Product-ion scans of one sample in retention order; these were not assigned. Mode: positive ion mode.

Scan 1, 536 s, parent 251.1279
Peak	m/z	relative abundance
1	120.064	93
2	123.047	88
3	174.006	63
4	179.069	55
5	205.986	103
6	209.104	53
7	210.896	68
8	227.942	97
9	233.113	85
10	251.129	999

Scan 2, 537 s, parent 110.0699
Peak	m/z	relative abundance
1	108.514	187
2	110.071	999

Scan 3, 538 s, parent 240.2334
Peak	m/z	relative abundance
1	105.033	84
2	119.084	96
3	175.944	80
4	179.032	62
5	181.154	64
6	197.995	72
7	205.126	110
8	210.915	79
9	225.123	82
10	240.235	999

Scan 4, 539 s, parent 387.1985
Peak	m/z	relative abundance
1	165.080	141
2	180.107	124
3	259.141	116
4	274.017	141
5	324.327	178
6	341.202	116
7	371.225	193
8	385.189	349
9	385.272	156
10	387.198	999

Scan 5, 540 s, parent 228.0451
Peak	m/z	relative abundance
1	95.082	22
2	115.078	103
3	160.092	46
4	167.044	77
5	167.110	55
6	179.008	64
7	185.113	125
8	200.967	54
9	228.044	999

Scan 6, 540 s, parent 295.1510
Peak	m/z	relative abundance
1	99.042	188
2	151.112	170
3	181.158	172
4	189.013	235
5	207.138	156
6	235.128	149
7	237.106	232
8	293.132	274
9	293.182	198
10	295.152	999

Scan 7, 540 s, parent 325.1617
Peak	m/z	relative abundance
1	91.056	717
2	163.070	999
3	169.044	623
4	193.080	693
5	197.120	705
6	222.225	776
7	236.133	623
8	267.130	811
9	307.133	717
10	323.155	776

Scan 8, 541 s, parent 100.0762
Peak	m/z	relative abundance
1	99.055	70
2	100.077	999
3	100.111	182

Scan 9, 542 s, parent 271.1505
Peak	m/z	relative abundance
1	187.108	189
2	189.088	117
3	207.008	167
4	211.127	154
5	252.210	186
6	253.147	183
7	253.173	260
8	255.119	170
9	269.133	167
10	271.153	999

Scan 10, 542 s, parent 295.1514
Peak	m/z	relative abundance
1	156.106	112
2	213.089	126
3	221.114	97
4	256.264	170
5	275.164	155
6	277.095	116
7	281.012	153
8	293.113	182
9	293.141	102
10	295.153	999

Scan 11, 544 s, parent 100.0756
Peak	m/z	relative abundance
1	100.076	999
2	100.113	230

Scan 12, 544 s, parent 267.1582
Peak	m/z	relative abundance
1	137.055	240
2	156.892	209
3	167.106	182
4	220.916	414
5	231.060	275
6	238.914	197
7	248.119	252
8	249.143	368
9	265.142	186
10	267.161	999

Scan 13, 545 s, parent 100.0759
Peak	m/z	relative abundance
1	100.076	999
2	100.111	127

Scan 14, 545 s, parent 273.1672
Peak	m/z	relative abundance
1	104.069	177
2	179.100	134
3	209.186	93
4	216.064	115
5	227.091	101
6	231.143	131
7	253.114	205
8	255.190	60
9	271.280	139
10	273.167	999

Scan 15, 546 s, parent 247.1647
Peak	m/z	relative abundance
1	124.085	999
2	151.139	238
3	189.116	295
4	200.992	290
5	206.084	53
6	211.151	444
7	247.167	884

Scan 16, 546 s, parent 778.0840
Peak	m/z	relative abundance
1	117.091	168
2	266.996	148
3	297.930	175
4	299.057	296
5	371.112	206
6	541.979	197
7	693.986	999
8	695.011	277
9	736.026	265
10	778.079	539

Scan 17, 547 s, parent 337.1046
Peak	m/z	relative abundance
1	123.078	52
2	131.068	37
3	165.021	41
4	179.090	43
5	181.079	39
6	262.874	40
7	293.171	34
8	335.173	52
9	335.215	126
10	337.106	999

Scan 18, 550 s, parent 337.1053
Peak	m/z	relative abundance
1	111.045	33
2	114.092	38
3	133.089	40
4	151.100	39
5	171.058	44
6	221.147	37
7	335.146	54
8	335.181	54
9	335.209	47
10	337.104	999

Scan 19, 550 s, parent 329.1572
Peak	m/z	relative abundance
1	218.065	167
2	233.109	146
3	257.155	192
4	289.220	149
5	310.221	194
6	313.164	240
7	327.206	155
8	327.248	265
9	327.371	158
10	329.160	999

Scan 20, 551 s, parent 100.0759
Peak	m/z	relative abundance
1	99.060	54
2	100.077	999
3	100.113	150

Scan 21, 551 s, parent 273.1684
Peak	m/z	relative abundance
1	125.097	148
2	179.109	148
3	185.007	142
4	219.137	137
5	231.912	106
6	232.124	140
7	233.105	154
8	237.112	154
9	271.192	134
10	273.166	999

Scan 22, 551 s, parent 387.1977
Peak	m/z	relative abundance
1	83.048	138
2	109.067	99
3	123.049	132
4	169.078	113
5	179.107	156
6	208.017	123
7	287.159	132
8	385.181	271
9	385.255	188
10	387.196	999

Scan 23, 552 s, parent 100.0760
Peak	m/z	relative abundance
1	83.085	55
2	100.075	999

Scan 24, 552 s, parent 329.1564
Peak	m/z	relative abundance
1	115.077	101
2	123.082	121
3	183.136	101
4	225.073	105
5	256.111	114
6	267.228	111
7	295.199	82
8	311.227	150
9	327.250	241
10	329.156	999

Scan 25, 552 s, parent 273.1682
Peak	m/z	relative abundance
1	122.096	166
2	175.110	221
3	232.079	157
4	232.932	133
5	244.168	103
6	254.186	148
7	271.283	170
8	273.167	999

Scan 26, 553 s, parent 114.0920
Peak	m/z	relative abundance
1	113.072	127
2	113.961	104
3	114.091	999

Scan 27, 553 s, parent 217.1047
Peak	m/z	relative abundance
1	159.059	114
2	176.953	146
3	188.004	201
4	193.002	151
5	217.103	999

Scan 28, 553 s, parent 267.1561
Peak	m/z	relative abundance
1	123.081	142
2	173.116	145
3	199.058	105
4	202.897	165
5	207.103	133
6	209.115	153
7	220.910	196
8	221.003	227
9	228.243	244
10	267.160	999

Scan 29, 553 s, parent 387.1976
Peak	m/z	relative abundance
1	171.102	160
2	174.991	143
3	255.124	363
4	341.194	262
5	385.159	210
6	385.183	141
7	385.214	158
8	385.252	299
9	385.393	278
10	387.200	999

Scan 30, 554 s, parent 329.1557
Peak	m/z	relative abundance
1	107.088	161
2	114.059	171
3	121.063	139
4	123.040	167
5	138.065	197
6	255.118	203
7	327.169	133
8	327.211	133
9	327.244	307
10	329.154	999

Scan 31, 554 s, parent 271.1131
Peak	m/z	relative abundance
1	136.087	426
2	137.129	399
3	151.109	433
4	195.133	846
5	207.123	366
6	211.051	399
7	239.162	346
8	269.127	506
9	269.263	406
10	271.115	999

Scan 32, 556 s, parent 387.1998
Peak	m/z	relative abundance
1	124.087	378
2	167.100	333
3	221.115	328
4	223.174	328
5	249.155	303
6	311.143	308
7	339.221	368
8	385.131	510
9	385.176	722
10	385.264	999

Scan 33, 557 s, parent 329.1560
Peak	m/z	relative abundance
1	163.123	134
2	197.075	206
3	197.905	146
4	215.135	144
5	269.974	144
6	289.033	134
7	313.196	136
8	326.973	161
9	327.140	285
10	329.157	999

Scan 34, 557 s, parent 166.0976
Peak	m/z	relative abundance
1	143.998	119
2	166.096	999

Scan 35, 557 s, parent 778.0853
Peak	m/z	relative abundance
1	118.124	161
2	285.018	91
3	299.060	132
4	371.098	88
5	373.104	92
6	449.963	128
7	541.967	117
8	561.984	240
9	693.986	999
10	736.034	173

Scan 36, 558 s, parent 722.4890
Peak	m/z	relative abundance
1	327.081	166
2	383.144	243
3	439.200	250
4	495.267	668
5	496.273	195
6	551.331	309
7	607.388	276
8	663.452	999
9	664.454	365
10	685.432	622

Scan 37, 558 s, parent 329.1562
Peak	m/z	relative abundance
1	91.054	160
2	99.079	168
3	105.071	126
4	123.122	149
5	133.105	193
6	175.110	128
7	179.005	189
8	255.123	225
9	285.940	172
10	329.155	999

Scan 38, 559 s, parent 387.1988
Peak	m/z	relative abundance
1	114.013	190
2	139.110	256
3	173.097	211
4	229.140	175
5	255.120	416
6	265.174	193
7	342.195	178
8	385.257	262
9	385.290	214
10	387.199	999

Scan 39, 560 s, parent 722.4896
Peak	m/z	relative abundance
1	327.076	211
2	383.140	190
3	439.201	383
4	495.257	335
5	551.329	290
6	607.392	326
7	608.395	168
8	663.451	999
9	664.453	383
10	685.437	436

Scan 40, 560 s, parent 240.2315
Peak	m/z	relative abundance
1	123.117	110
2	128.052	147
3	240.235	999

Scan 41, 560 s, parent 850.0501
Peak	m/z	relative abundance
1	223.063	93
2	233.173	93
3	245.948	117
4	299.054	93
5	319.937	115
6	355.063	219
7	675.992	149
8	808.000	999
9	809.007	256
10	850.061	290

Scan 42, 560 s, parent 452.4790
Peak	m/z	relative abundance
1	123.039	45
2	155.107	68
3	166.167	42
4	167.067	42
5	228.234	59
6	279.123	42
7	353.213	45
8	369.181	52
9	387.999	54
10	452.479	999

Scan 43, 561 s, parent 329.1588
Peak	m/z	relative abundance
1	95.087	77
2	135.080	81
3	156.014	78
4	255.118	71
5	286.093	74
6	288.038	96
7	327.178	106
8	327.247	95
9	327.261	104
10	329.160	999

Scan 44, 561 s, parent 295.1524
Peak	m/z	relative abundance
1	176.120	259
2	179.078	226
3	183.134	237
4	190.014	189
5	208.135	226
6	235.090	240
7	237.106	311
8	255.091	229
9	293.139	311
10	295.155	999

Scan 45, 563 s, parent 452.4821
Peak	m/z	relative abundance
1	153.092	174
2	163.006	177
3	269.138	169
4	271.082	174
5	282.269	169
6	295.115	174
7	355.291	174
8	356.098	174
9	377.213	202
10	452.475	999

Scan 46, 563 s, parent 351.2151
Peak	m/z	relative abundance
1	115.074	185
2	139.008	182
3	183.091	275
4	228.900	178
5	279.062	203
6	281.090	243
7	333.202	189
8	349.178	207
9	349.203	289
10	351.217	999

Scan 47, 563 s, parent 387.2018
Peak	m/z	relative abundance
1	137.063	342
2	179.104	174
3	211.099	193
4	223.097	159
5	241.107	165
6	255.121	177
7	322.323	258
8	385.184	426
9	385.256	411
10	387.203	999

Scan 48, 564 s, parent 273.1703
Peak	m/z	relative abundance
1	181.084	127
2	194.126	144
3	231.050	139
4	232.899	101
5	273.167	999

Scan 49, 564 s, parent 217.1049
Peak	m/z	relative abundance
1	134.054	105
2	170.983	120
3	189.999	142
4	201.072	88
5	217.104	999

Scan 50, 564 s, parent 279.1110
Peak	m/z	relative abundance
1	81.036	251
2	149.024	292
3	157.047	236
4	161.124	228
5	173.038	999
6	207.109	254
7	217.109	243
8	242.143	258
9	261.231	243
10	279.115	322

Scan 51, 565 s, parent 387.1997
Peak	m/z	relative abundance
1	102.018	144
2	123.034	198
3	147.067	186
4	177.088	130
5	183.064	242
6	243.056	114
7	255.119	158
8	385.178	305
9	385.253	440
10	387.197	999

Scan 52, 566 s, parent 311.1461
Peak	m/z	relative abundance
1	99.083	153
2	123.036	227
3	138.069	187
4	183.059	232
5	193.084	205
6	253.218	170
7	269.142	155
8	270.281	187
9	303.185	178
10	311.148	999

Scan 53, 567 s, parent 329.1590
Peak	m/z	relative abundance
1	162.065	113
2	183.060	140
3	263.893	133
4	267.177	117
5	277.125	106
6	293.209	238
7	312.184	102
8	327.179	183
9	327.210	190
10	329.155	999

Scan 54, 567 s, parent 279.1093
Peak	m/z	relative abundance
1	101.064	261
2	115.072	345
3	149.026	465
4	173.042	999
5	174.066	182
6	185.112	185
7	219.168	207
8	256.981	218
9	261.190	203
10	277.181	429

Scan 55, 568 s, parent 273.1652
Peak	m/z	relative abundance
1	105.068	134
2	125.127	159
3	169.084	194
4	169.114	169
5	183.102	212
6	219.025	190
7	255.120	119
8	255.148	203
9	257.134	237
10	273.167	999

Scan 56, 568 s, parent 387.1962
Peak	m/z	relative abundance
1	99.045	111
2	111.081	101
3	169.093	92
4	244.197	108
5	265.055	134
6	300.123	106
7	385.198	168
8	385.246	145
9	385.343	180
10	387.198	999

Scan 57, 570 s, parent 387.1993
Peak	m/z	relative abundance
1	117.058	192
2	238.152	119
3	263.046	99
4	339.992	143
5	362.972	130
6	368.362	145
7	385.226	218
8	385.260	171
9	385.299	160
10	387.203	999

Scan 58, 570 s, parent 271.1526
Peak	m/z	relative abundance
1	113.056	140
2	125.061	160
3	153.086	142
4	187.105	142
5	194.119	179
6	202.106	166
7	207.212	160
8	214.120	153
9	269.275	148
10	271.149	999

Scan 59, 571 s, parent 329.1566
Peak	m/z	relative abundance
1	97.101	148
2	137.060	310
3	138.060	106
4	183.059	108
5	196.075	181
6	207.034	131
7	255.120	223
8	270.282	127
9	271.057	117
10	329.157	999

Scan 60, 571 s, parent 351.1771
Peak	m/z	relative abundance
1	133.082	390
2	163.150	463
3	205.122	410
4	249.151	576
5	261.140	404
6	265.259	384
7	273.152	477
8	305.210	423
9	349.161	800
10	349.201	999

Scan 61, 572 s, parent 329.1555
Peak	m/z	relative abundance
1	121.102	76
2	183.063	91
3	192.157	71
4	197.078	96
5	213.121	103
6	295.227	87
7	313.236	82
8	327.177	238
9	327.249	111
10	329.158	999

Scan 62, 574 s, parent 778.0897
Peak	m/z	relative abundance
1	283.270	79
2	310.285	123
3	373.102	77
4	429.965	110
5	445.124	98
6	561.963	222
7	693.996	999
8	736.046	555
9	737.041	119
10	778.085	523

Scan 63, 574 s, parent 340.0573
Peak	m/z	relative abundance
1	155.072	70
2	219.219	84
3	225.046	69
4	254.261	76
5	296.316	116
6	338.109	281
7	338.159	72
8	338.195	101
9	338.336	221
10	340.057	999

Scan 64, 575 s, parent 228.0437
Peak	m/z	relative abundance
1	99.078	66
2	105.039	64
3	113.029	80
4	127.077	46
5	138.971	68
6	153.095	69
7	200.962	58
8	222.026	41
9	228.046	999

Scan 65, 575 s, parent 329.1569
Peak	m/z	relative abundance
1	98.987	108
2	110.070	95
3	183.066	111
4	197.079	100
5	233.192	106
6	239.205	143
7	255.120	114
8	284.161	110
9	294.226	129
10	329.157	999

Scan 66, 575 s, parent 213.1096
Peak	m/z	relative abundance
1	130.091	204
2	154.133	166
3	195.131	71
4	213.109	999

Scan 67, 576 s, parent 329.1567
Peak	m/z	relative abundance
1	102.063	141
2	109.069	104
3	183.068	125
4	221.082	132
5	252.164	108
6	253.141	154
7	255.124	201
8	295.188	97
9	327.250	296
10	329.161	999

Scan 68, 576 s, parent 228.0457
Peak	m/z	relative abundance
1	123.078	131
2	149.131	104
3	169.091	166
4	181.089	137
5	209.152	133
6	228.044	999

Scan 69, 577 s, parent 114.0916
Peak	m/z	relative abundance
1	114.057	54
2	114.092	999

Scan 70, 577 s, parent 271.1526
Peak	m/z	relative abundance
1	172.082	718
2	184.085	689
3	198.053	492
4	198.106	788
5	208.992	999
6	226.029	915
7	240.232	535
8	253.097	577
9	255.118	465
10	269.185	648

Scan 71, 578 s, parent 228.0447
Peak	m/z	relative abundance
1	113.027	69
2	163.976	119
3	164.072	23
4	169.081	83
5	184.004	59
6	191.176	74
7	204.933	57
8	211.920	42
9	228.044	999

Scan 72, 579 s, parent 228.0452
Peak	m/z	relative abundance
1	95.085	79
2	113.030	53
3	131.087	72
4	153.088	64
5	160.016	84
6	170.125	16
7	226.216	65
8	228.043	999

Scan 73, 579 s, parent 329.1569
Peak	m/z	relative abundance
1	123.039	174
2	123.079	172
3	195.102	214
4	207.114	147
5	283.152	165
6	295.229	150
7	307.956	155
8	327.183	260
9	327.244	196
10	329.157	999

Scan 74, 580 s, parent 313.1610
Peak	m/z	relative abundance
1	95.085	338
2	207.142	230
3	233.187	215
4	293.211	386
5	295.234	193
6	297.214	301
7	299.181	215
8	311.142	397
9	311.255	301
10	313.160	999

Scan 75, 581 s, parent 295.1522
Peak	m/z	relative abundance
1	154.049	117
2	155.111	154
3	175.153	174
4	213.153	182
5	221.120	115
6	233.219	109
7	235.099	111
8	277.140	113
9	293.074	111
10	295.150	999

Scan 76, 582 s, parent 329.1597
Peak	m/z	relative abundance
1	85.099	111
2	123.039	130
3	141.094	136
4	165.052	111
5	177.092	134
6	181.125	156
7	183.056	158
8	313.177	127
9	327.254	191
10	329.162	999

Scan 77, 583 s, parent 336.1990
Peak	m/z	relative abundance
1	85.104	572
2	103.079	635
3	109.100	604
4	113.060	999
5	125.057	489
6	209.157	718
7	235.094	572
8	257.077	541
9	279.168	479
10	334.209	593

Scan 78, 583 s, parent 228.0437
Peak	m/z	relative abundance
1	195.072	37
2	208.040	67
3	213.151	73
4	222.028	57
5	228.045	999

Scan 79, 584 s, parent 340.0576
Peak	m/z	relative abundance
1	184.097	98
2	185.085	116
3	197.040	190
4	209.079	107
5	220.207	99
6	279.154	132
7	311.259	107
8	338.110	305
9	338.342	172
10	340.058	999

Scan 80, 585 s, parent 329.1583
Peak	m/z	relative abundance
1	85.068	324
2	123.046	473
3	171.061	213
4	252.997	260
5	255.119	484
6	283.146	282
7	283.187	324
8	295.201	255
9	311.226	250
10	327.245	999

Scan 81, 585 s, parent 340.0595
Peak	m/z	relative abundance
1	121.102	88
2	130.040	88
3	197.043	106
4	199.100	91
5	268.209	90
6	293.281	137
7	299.104	99
8	338.102	137
9	338.345	134
10	340.062	999

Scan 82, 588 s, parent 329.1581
Peak	m/z	relative abundance
1	123.081	224
2	173.090	90
3	176.132	98
4	208.139	127
5	225.133	95
6	231.219	84
7	255.119	164
8	327.099	97
9	327.249	259
10	329.158	999

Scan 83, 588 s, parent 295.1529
Peak	m/z	relative abundance
1	123.042	450
2	147.081	360
3	174.048	150
4	177.160	206
5	189.020	214
6	211.140	300
7	214.217	197
8	237.123	227
9	293.139	330
10	295.151	999

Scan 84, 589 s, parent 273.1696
Peak	m/z	relative abundance
1	97.064	149
2	137.057	145
3	199.098	138
4	208.113	181
5	215.132	156
6	219.181	127
7	240.231	165
8	255.194	234
9	255.227	138
10	273.169	999

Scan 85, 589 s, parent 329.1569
Peak	m/z	relative abundance
1	95.087	126
2	116.076	112
3	123.082	171
4	187.110	89
5	231.140	90
6	245.235	131
7	281.909	141
8	325.216	113
9	327.215	133
10	329.159	999

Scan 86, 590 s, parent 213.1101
Peak	m/z	relative abundance
1	100.080	215
2	109.096	169
3	177.088	308
4	182.059	228
5	197.088	143
6	213.108	999

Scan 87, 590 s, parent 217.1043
Peak	m/z	relative abundance
1	137.093	87
2	153.938	112
3	158.152	107
4	172.046	122
5	174.953	66
6	183.026	54
7	192.963	117
8	217.105	999

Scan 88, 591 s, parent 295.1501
Peak	m/z	relative abundance
1	125.100	221
2	141.126	173
3	213.127	227
4	219.141	259
5	237.163	189
6	237.227	176
7	260.161	208
8	261.171	183
9	293.134	624
10	295.152	999

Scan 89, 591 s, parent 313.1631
Peak	m/z	relative abundance
1	96.000	189
2	97.062	231
3	100.074	216
4	149.062	411
5	159.112	240
6	172.104	189
7	267.118	171
8	296.216	243
9	311.220	285
10	313.160	999

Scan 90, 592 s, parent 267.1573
Peak	m/z	relative abundance
1	97.066	177
2	99.049	225
3	109.097	171
4	179.100	174
5	182.048	198
6	225.160	216
7	228.231	171
8	229.105	177
9	229.127	171
10	267.155	999

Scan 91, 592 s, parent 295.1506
Peak	m/z	relative abundance
1	95.088	162
2	165.093	138
3	217.163	183
4	221.108	171
5	236.123	130
6	238.108	130
7	279.243	166
8	293.133	193
9	293.176	302
10	295.148	999

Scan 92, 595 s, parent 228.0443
Peak	m/z	relative abundance
1	90.976	334
2	115.071	93
3	151.113	86
4	158.964	250
5	159.964	112
6	168.978	107
7	186.978	90
8	188.922	103
9	211.127	298
10	228.042	999

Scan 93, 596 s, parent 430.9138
Peak	m/z	relative abundance
1	90.977	86
2	158.963	137
3	226.952	999
4	227.954	135
5	268.041	78
6	294.945	147
7	309.088	158
8	375.255	120
9	412.305	92
10	429.173	89

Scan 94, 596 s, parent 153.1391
Peak	m/z	relative abundance
1	95.061	86
2	153.139	999

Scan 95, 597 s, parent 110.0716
Peak	m/z	relative abundance
1	106.016	61
2	110.072	999

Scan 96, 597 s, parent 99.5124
Peak	m/z	relative abundance
1	80.001	527
2	80.939	527
3	88.003	736
4	92.945	318
5	94.940	356
6	97.010	999
7	97.952	201

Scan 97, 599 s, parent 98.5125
Peak	m/z	relative abundance
1	77.997	137
2	84.945	274
3	87.005	564
4	88.004	999
5	90.003	318
6	90.947	494
7	96.010	302
8	97.009	580

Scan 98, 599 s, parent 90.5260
Peak	m/z	relative abundance
1	79.018	974
2	88.016	949
3	88.527	999

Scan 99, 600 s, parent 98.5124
Peak	m/z	relative abundance
1	81.942	24
2	87.004	999
3	90.948	115
4	96.009	496

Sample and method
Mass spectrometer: maXis
Study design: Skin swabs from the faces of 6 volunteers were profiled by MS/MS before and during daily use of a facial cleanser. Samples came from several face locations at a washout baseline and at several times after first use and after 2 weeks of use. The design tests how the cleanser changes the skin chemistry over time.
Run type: blank
Dataset: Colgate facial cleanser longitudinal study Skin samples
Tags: Facial cleanser, skin, temporal
